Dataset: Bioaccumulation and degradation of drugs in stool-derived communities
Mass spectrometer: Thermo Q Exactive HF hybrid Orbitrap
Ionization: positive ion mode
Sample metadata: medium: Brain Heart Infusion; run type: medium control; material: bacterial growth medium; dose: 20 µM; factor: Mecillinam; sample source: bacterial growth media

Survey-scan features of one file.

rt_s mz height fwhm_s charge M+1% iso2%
21 364.7976 1.4e6 2 - - -
21 72.9376 1.3e6 2 - - -
21 161.9697 1.2e6 2 - - -
21 128.9509 1.1e6 3 - - -
21 286.8916 1.1e6 2 - - -
21 332.9109 1.1e6 3 - - -
21 357.8236 9.6e5 2 - - -
21 291.8846 9.0e5 2 - - -
21 116.9722 8.2e5 2 - - -
21 377.8294 6.9e5 2 - - -
21 130.9666 6.9e5 4 - - -
21 409.8197 6.9e5 2 - - -
21 95.9738 6.8e5 2 - - -
21 309.8953 6.0e5 2 - - -
21 503.7538 5.3e5 3 - - -
21 147.9774 5.2e5 1 - - -
21 130.0977 5.0e5 2 - - -
21 623.6846 4.9e5 2 - - -
21 304.9025 4.8e5 2 - - -
21 163.9650 4.8e5 2 - - -
21 98.9619 4.8e5 5 - - -
21 313.9290 4.6e5 3 - - -
21 160.9646 4.5e5 2 - - -
21 362.8024 4.3e5 1 - - -
21 70.0656 4.3e5 4 - - -
21 504.7534 4.2e5 1 - - -
21 146.9477 4.1e5 1 - - -
21 210.0585 4.0e5 2 - - -
21 163.9906 3.7e5 4 - - -
21 326.9202 2.8e6 3 - - -
21 166.0976 1.6e6 3 - - -
21 142.9913 1.2e6 6 - - -
21 407.8246 1.1e6 3 - - -
21 107.0706 1.1e6 13 - - -
21 188.9786 9.2e5 6 - - -
21 327.9182 8.8e5 3 - - -
21 433.8193 8.7e5 3 - - -
21 177.9798 5.8e5 3 - - -
21 107.5176 5.1e5 4 - - -
21 400.8455 5.1e5 3 - - -
21 125.9724 4.9e5 8 - - -
21 355.8765 4.7e5 3 - - -
21 202.9962 4.2e5 4 - - -
21 108.5178 3.7e5 3 - - -
21 96.9616 3.6e5 5 - - -
21 119.0898 3.3e5 4 - - -
21 692.3458 2.3e6 1 1 43 54
21 141.9834 2.0e6 6 - - -
21 708.5114 9.2e5 2 1 54 -
21 537.1662 6.6e5 2 - - -
21 152.9950 4.2e5 2 - - -
21 185.9833 3.8e5 6 - - -
22 200.9959 3.4e6 12 - - -
22 680.4804 1.1e6 2 1 37 -
22 536.1658 1.1e6 2 - - -
22 663.4539 6.0e5 2 1 41 -
22 207.1243 5.0e5 3 - - -
22 449.8143 4.2e5 3 - - -
22 209.9462 4.0e5 4 - - -
22 65.4877 3.6e5 2 - - -
22 181.9932 3.4e5 5 - - -
22 86.0969 3.1e6 3 - - -
22 169.9774 1.0e6 7 - - -
22 201.9911 8.5e5 3 - - -
22 475.3110 5.0e5 2 - - -
22 279.1593 4.5e5 4 - - -
23 488.1941 1.5e6 2 - - -
23 490.1917 7.6e5 2 - - -
23 96.3100 5.2e5 2 - - -
23 351.2354 3.9e6 2 1 20 -
23 87.0445 3.5e6 2 - - -
23 205.1436 1.8e6 2 - - -
23 605.3920 1.5e6 2 1 37 -
23 358.2016 9.9e5 2 - - -
23 222.1701 8.9e5 2 - - -
23 585.4009 3.8e5 3 - - -
23 86.0968 2.8e6 2 - - -
23 179.1543 2.1e6 2 - - -
23 338.3419 1.8e6 2 - - -
23 177.1122 1.7e6 2 - - -
23 220.1697 9.3e5 2 - - -
23 304.2020 6.0e5 2 - - -
23 158.1541 5.7e5 4 - - -
23 188.1282 3.4e5 2 - - -
24 559.1654 3.4e6 2 1 31 22
24 600.1923 3.3e6 2 1 32 33
24 359.3158 2.2e6 2 - - -
24 130.0500 2.2e6 2 - - -
24 454.2618 2.0e6 2 1 26 -
24 248.1477 1.8e6 2 - - -
24 213.1388 1.7e6 2 1 15 -
24 592.3899 1.6e6 2 - - -
24 500.2672 1.4e6 2 - - -
24 226.0121 1.2e6 6 - - -
24 239.1279 1.0e6 2 - - -
24 217.1072 9.8e5 2 - - -
24 393.2200 7.6e5 2 - - -
24 163.0754 7.2e5 2 - - -
24 165.1387 6.5e5 2 - - -
24 183.9851 5.8e5 4 - - -
24 341.9239 5.6e5 5 - - -
24 557.1705 4.3e5 2 - - -
24 598.1969 4.2e5 2 - - -
24 558.1695 3.4e5 2 - - -
24 531.1343 4.4e6 2 1 27 14
24 572.1609 3.9e6 2 1 31 30
24 372.2599 3.5e6 2 - - -
24 331.2845 3.3e6 2 1 23 -
24 234.1322 2.9e6 2 2 27 -
24 172.9564 2.6e6 2 - - -
24 224.0118 2.5e6 7 - - -
24 426.2304 2.4e6 2 - - -
24 472.2359 2.2e6 2 - - -
24 135.0918 1.7e6 2 - - -
24 250.1648 1.6e6 2 - - -
24 348.3111 1.5e6 2 - - -
24 188.0006 1.1e6 2 - - -
24 369.2462 1.0e6 2 - - -
24 313.2739 8.4e5 2 - - -
24 178.1227 8.0e5 2 - - -
24 151.1231 8.0e5 2 - - -
24 376.3423 7.9e5 2 - - -
24 174.9534 7.7e5 2 - - -
24 175.1191 7.2e5 5 - - -
24 64.0163 6.9e5 2 - - -
24 147.1129 6.9e5 6 - - -
24 199.9754 6.0e5 2 - - -
24 529.1390 5.2e5 2 - - -
24 576.1569 4.2e5 2 - - -
24 290.1865 3.6e5 2 - - -
25 355.2844 4.0e6 2 - - -
25 373.2951 3.4e6 2 - - -
25 222.1854 3.1e6 3 1 15 -
25 395.2771 2.3e6 2 - - -
25 570.1657 5.9e5 2 - - -
25 181.0146 4.1e5 5 - - -
25 345.2638 3.3e6 2 - - -
25 119.0857 2.8e6 2 - - -
25 73.0653 2.7e6 1 - - -
25 311.1855 2.1e6 2 - - -
25 229.1336 1.4e6 2 - - -
25 166.1438 1.0e6 2 - - -
25 150.0914 1.0e6 2 - - -
25 164.1071 9.9e5 3 - - -
25 228.1959 9.7e5 1 - - -
25 262.0745 8.1e5 2 - - -
25 91.0546 7.2e5 2 - - -
25 306.2176 6.7e5 2 - - -
25 135.0806 6.1e5 3 - - -
25 228.0075 5.8e5 6 - - -
25 124.0871 3.5e6 13 - - -
25 159.0587 3.5e6 1 - - -
25 138.0914 3.0e6 2 - - -
25 170.1176 2.0e6 2 - - -
25 422.3475 1.8e6 1 - - -
25 151.0755 1.7e6 1 - - -
25 184.1332 1.7e6 2 - - -
25 248.1758 1.5e6 1 - - -
25 218.1176 1.4e6 1 - - -
25 146.0601 1.4e6 1 - - -
25 253.1547 1.3e6 2 - - -
25 251.1854 1.2e6 1 - - -
25 182.1177 1.2e6 5 - - -
25 242.2843 1.2e6 2 - - -
25 296.1971 1.1e6 1 - - -
25 315.1915 1.1e6 1 - - -
25 301.1757 1.1e6 1 - - -
25 267.1705 1.0e6 2 - - -
25 215.1179 1.0e6 2 - - -
25 358.1774 8.9e5 4 - - -
25 340.1668 8.8e5 1 - - -
25 242.1387 8.6e5 1 - - -
25 224.1283 8.4e5 4 - - -
25 236.1281 8.4e5 2 - - -
25 450.3792 8.1e5 1 - - -
25 133.0650 8.0e5 2 - - -
25 243.1494 8.0e5 1 - - -
25 343.2229 7.9e5 2 - - -
25 117.0912 7.5e5 1 - - -
25 299.1609 7.3e5 2 - - -
25 174.0913 7.2e5 1 - - -
25 97.0651 6.8e5 2 - - -
25 142.1227 6.7e5 3 - - -
25 89.0601 6.5e5 13 - - -
25 257.1497 6.4e5 2 - - -
25 248.1396 6.3e5 1 - - -
25 322.2124 6.1e5 2 - - -
25 222.1124 6.1e5 3 - - -
25 206.0811 6.1e5 1 - - -
25 208.1333 5.6e5 2 - - -
25 246.1127 5.6e5 3 - - -
25 183.0311 5.1e5 6 - - -
25 186.1490 4.9e5 3 - - -
25 183.1017 4.7e5 3 - - -
25 308.1968 4.4e5 1 - - -
25 205.0972 4.2e5 7 - - -
25 235.1443 3.8e5 2 - - -
25 168.0656 3.8e5 3 - - -
25 237.1963 3.6e5 2 - - -
26 193.1700 4.4e6 1 - - -
26 227.1755 4.2e6 1 - - -
26 135.1017 4.1e6 2 - - -
26 231.1125 3.8e6 2 1 16 -
26 210.1126 3.4e6 3 1 12 -
26 181.1335 3.2e6 2 - - -
26 213.1598 3.0e6 2 - - -
26 111.0205 2.9e6 6 - - -
26 430.2008 2.8e6 2 - - -
26 116.1436 2.7e6 2 - - -
26 207.1856 2.7e6 1 - - -
26 425.2583 2.4e6 1 - - -
26 326.9202 2.3e6 4 - - -
26 110.5221 2.3e6 2 - - -
26 359.8189 2.3e6 2 - - -
26 193.1336 2.0e6 2 - - -
26 393.1220 1.9e6 2 - - -
26 261.1598 1.8e6 2 - - -
26 368.1269 1.8e6 2 - - -
26 95.0607 1.8e6 2 - - -
26 179.1180 1.8e6 3 - - -
26 356.2544 1.7e6 2 - - -
26 138.0550 1.7e6 7 - - -
26 120.0446 1.6e6 4 - - -
26 178.0863 1.6e6 3 - - -
26 274.2741 1.5e6 1 - - -
26 354.1114 1.5e6 2 - - -
26 298.1582 1.5e6 2 - - -
26 342.1814 1.5e6 2 - - -
26 223.1442 1.4e6 1 - - -
26 102.0917 1.4e6 2 - - -
26 405.8243 1.4e6 2 - - -
26 433.8193 1.4e6 2 - - -
26 195.1493 1.3e6 2 - - -
26 166.1227 1.3e6 2 - - -
26 168.1020 1.3e6 8 - - -
26 230.1177 1.3e6 2 - - -
26 196.1334 1.2e6 3 - - -
26 122.0717 1.2e6 2 - - -
26 241.1698 1.2e6 1 - - -
26 194.1177 1.2e6 2 - - -
26 327.9181 1.2e6 3 - - -
26 136.0758 1.1e6 3 - - -
26 140.0707 1.1e6 3 - - -
26 112.0182 1.1e6 2 - - -
26 301.2122 1.1e6 2 - - -
26 219.1129 1.1e6 2 - - -
26 241.0971 1.0e6 2 - - -
26 350.1002 1.0e6 2 - - -
26 209.2014 1.0e6 1 - - -
26 99.0141 9.7e5 2 - - -
26 332.9112 9.5e5 3 - - -
26 190.0862 9.5e5 2 - - -
26 317.2076 9.4e5 2 - - -
26 212.1414 9.1e5 2 - - -
26 407.8244 9.0e5 1 - - -
26 183.1493 8.9e5 2 - - -
26 201.1023 8.3e5 1 - - -
26 286.8919 8.2e5 2 - - -
26 109.5221 7.7e5 2 - - -
26 129.9588 7.6e5 7 - - -
26 148.0758 7.5e5 3 - - -
26 418.2339 7.3e5 2 - - -
26 225.1599 7.3e5 2 - - -
26 193.0973 7.1e5 5 - - -
26 182.9948 7.0e5 7 - - -
26 208.0969 6.9e5 2 - - -
26 253.1912 6.8e5 2 - - -
26 237.1234 6.6e5 3 - - -
26 305.2185 6.6e5 1 - - -
26 169.1336 6.4e5 3 - - -
26 252.1709 6.4e5 2 - - -
26 221.1285 6.4e5 3 - - -
26 83.0608 6.0e5 5 - - -
26 318.7925 6.0e5 2 - - -
26 257.1287 5.9e5 2 - - -
26 194.0813 5.8e5 2 - - -
26 271.2017 5.7e5 2 - - -
26 356.1970 5.7e5 1 - - -
26 387.3105 5.7e5 1 - - -
26 283.1652 5.7e5 2 - - -
26 160.0969 5.5e5 3 - - -
26 268.2021 5.4e5 3 - - -
26 232.0968 5.4e5 2 - - -
26 205.0172 5.2e5 2 - - -
26 203.1179 5.1e5 2 - - -
26 398.2649 5.0e5 2 - - -
26 163.0867 4.9e5 5 - - -
26 186.0914 4.7e5 2 - - -
26 148.0604 4.6e5 9 - - -
26 235.1077 4.3e5 2 - - -
26 154.1227 4.2e5 3 - - -
26 179.0816 4.2e5 2 - - -
26 174.1126 4.1e5 1 - - -
26 233.1285 4.1e5 3 - - -
26 234.1126 3.9e5 3 - - -
26 251.1391 3.9e5 2 - - -
26 234.1602 3.7e5 3 - - -
26 88.1125 3.1e6 4 - - -
26 207.1129 2.3e6 2 - - -
26 166.0975 1.9e6 2 - - -
26 453.3075 1.8e6 2 - - -
26 285.8936 1.6e6 2 - - -
26 209.1285 1.4e6 9 - - -
26 532.0108 1.3e6 1 - - -
26 247.1441 1.3e6 2 - - -
26 199.1886 1.3e6 14 - - -
26 65.0061 1.2e6 2 - - -
26 311.0688 9.9e5 2 - - -
26 88.0761 9.6e5 5 - - -
26 61.2815 9.5e5 2 - - -
26 246.8623 9.4e5 3 - - -
26 122.0603 9.2e5 3 - - -
26 303.9042 8.1e5 2 - - -
26 191.1179 8.0e5 2 - - -
26 505.7498 7.9e5 2 - - -
26 177.1023 7.4e5 3 - - -
26 331.2226 6.6e5 2 - - -
26 361.0845 6.6e5 3 - - -
26 61.2825 6.3e5 2 - - -
26 307.9000 5.8e5 2 - - -
26 175.0867 5.8e5 3 - - -
26 343.0582 5.6e5 3 - - -
26 216.1019 4.2e5 1 - - -
26 236.1395 3.9e5 2 - - -
26 183.1129 3.0e6 7 - - -
26 386.0800 3.0e6 4 1 23 -
26 158.0812 2.0e6 3 - - -
26 186.1126 8.0e5 4 - - -
26 170.0812 6.9e5 9 - - -
26 169.0609 6.2e5 2 - - -
26 189.1023 5.4e5 3 - - -
26 427.1065 5.2e5 3 - - -
26 174.0762 4.7e5 2 - - -
26 266.1500 4.5e5 4 - - -
26 249.1234 3.6e5 1 - - -
26 335.1600 3.6e5 2 - - -
26 354.9322 3.4e5 11 - - -
27 79.0217 3.3e6 8 - - -
27 311.1964 7.6e5 3 - - -
27 160.0758 7.2e5 3 - - -
27 146.0813 6.8e5 2 - - -
27 107.0528 6.0e5 5 - - -
27 127.0868 5.7e5 3 - - -
27 515.9822 5.6e5 3 - - -
27 126.0551 5.5e5 7 - - -
27 384.0642 5.5e5 2 - - -
27 119.0606 5.2e5 2 - - -
27 306.1214 5.0e5 5 - - -
27 326.0467 4.2e5 3 - - -
27 199.1078 3.9e5 8 - - -
27 157.1337 3.6e5 2 - - -
27 327.0300 3.5e5 5 - - -
27 370.0521 2.5e6 3 1 14 -
27 108.0811 1.8e6 2 - - -
27 124.0759 1.8e6 3 - - -
27 133.0762 1.5e6 2 - - -
27 300.1709 9.4e5 3 - - -
27 286.1551 8.3e5 4 - - -
27 192.1132 8.1e5 3 - - -
27 318.8869 5.8e5 5 - - -
27 334.1552 3.6e5 2 - - -
28 122.0966 4.6e6 3 - - -
28 188.0931 2.3e6 2 - - -
28 151.0867 1.9e6 8 - - -
28 188.0741 1.5e6 7 - - -
28 140.1071 1.1e6 2 - - -
28 130.0864 1.0e6 9 - - -
28 268.0507 6.3e5 3 - - -
28 215.1391 5.3e5 7 - - -
28 143.1180 4.6e5 6 - - -
28 360.0233 4.1e5 2 - - -
28 106.0502 3.6e5 7 - - -
28 157.0973 3.5e5 3 - - -
28 281.0221 4.0e6 5 1 10 11
28 239.9954 3.5e6 5 - - -
28 220.1445 3.2e6 3 1 15 -
28 128.0708 2.8e6 8 - - -
28 385.9258 2.6e6 3 1 15 17
28 90.0554 2.5e6 14 - - -
28 194.1540 2.2e6 87 1 11 -
28 61.0402 1.4e6 8 - - -
28 379.1066 1.2e6 4 - - -
28 192.1020 9.3e5 9 - - -
28 201.9911 9.3e5 3 - - -
28 198.1240 8.6e5 7 - - -
28 171.1492 7.8e5 14 - - -
28 427.0625 6.2e5 2 - - -
28 262.1915 6.2e5 2 - - -
28 336.0846 5.3e5 5 - - -
28 105.9543 4.3e5 5 - - -
28 325.1251 3.7e5 2 - - -
28 400.0954 3.6e5 2 - - -
28 258.0060 3.4e5 4 - - -
28 410.1710 3.4e5 6 - - -
28 233.1034 1.6e6 6 - - -
28 201.1235 8.2e5 4 - - -
28 120.0658 5.5e5 14 - - -
28 147.0917 5.0e5 2 - - -
28 341.9238 4.8e5 6 - - -
28 367.1066 4.6e5 5 - - -
